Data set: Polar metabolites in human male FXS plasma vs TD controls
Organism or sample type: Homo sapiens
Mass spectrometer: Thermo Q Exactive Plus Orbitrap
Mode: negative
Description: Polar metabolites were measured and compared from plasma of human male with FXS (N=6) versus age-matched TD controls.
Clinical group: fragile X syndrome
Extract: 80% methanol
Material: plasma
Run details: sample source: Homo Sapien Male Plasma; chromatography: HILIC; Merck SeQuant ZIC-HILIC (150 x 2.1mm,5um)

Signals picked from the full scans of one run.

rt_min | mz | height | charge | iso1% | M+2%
14.60 | 190.062 | 1.0e5 | - | - | -
14.60 | 126.030 | 7.6e4 | - | - | -
14.60 | 122.043 | 6.7e4 | - | - | -
14.60 | 206.068 | 6.4e4 | - | - | -
14.65 | 209.934 | 6.6e4 | - | - | -
14.68 | 219.088 | 8.7e4 | - | - | -
14.68 | 137.054 | 7.6e4 | - | - | -
14.68 | 144.019 | 6.9e4 | - | - | -
14.68 | 231.089 | 6.9e4 | - | - | -
14.68 | 123.038 | 6.6e4 | - | - | -
14.70 | 94.992 | 7.1e5 | - | - | -
14.72 | 172.949 | 8.5e4 | - | - | -
14.75 | 118.050 | 6.9e4 | - | - | -
14.77 | 172.965 | 9.9e4 | - | - | -
14.80 | 162.959 | 7.2e4 | - | - | -
14.84 | 94.976 | 1.3e5 | - | - | -
14.84 | 201.089 | 6.8e4 | - | - | -
14.87 | 124.051 | 7.7e5 | - | - | -
14.87 | 150.030 | 3.8e5 | - | - | -
14.87 | 104.024 | 2.0e5 | - | - | -
14.87 | 76.003 | 2.0e5 | - | - | -
14.87 | 137.046 | 1.9e5 | - | - | -
14.87 | 161.082 | 1.8e5 | - | - | -
14.87 | 98.035 | 1.8e5 | - | - | -
14.87 | 84.019 | 1.7e5 | - | - | -
14.87 | 212.094 | 1.7e5 | - | - | -
14.87 | 204.089 | 1.6e5 | - | - | -
14.87 | 79.029 | 1.5e5 | - | - | -
14.87 | 97.003 | 1.5e5 | - | - | -
14.87 | 123.030 | 1.4e5 | - | - | -
14.87 | 126.030 | 1.4e5 | - | - | -
14.87 | 180.077 | 1.2e5 | - | - | -
14.87 | 176.082 | 1.2e5 | - | - | -
14.87 | 149.054 | 1.2e5 | - | - | -
14.87 | 109.003 | 1.1e5 | - | - | -
14.87 | 187.073 | 1.1e5 | - | - | -
14.87 | 115.014 | 1.1e5 | - | - | -
14.87 | 168.041 | 1.0e5 | - | - | -
14.87 | 108.032 | 9.5e4 | - | - | -
14.87 | 188.093 | 9.4e4 | - | - | -
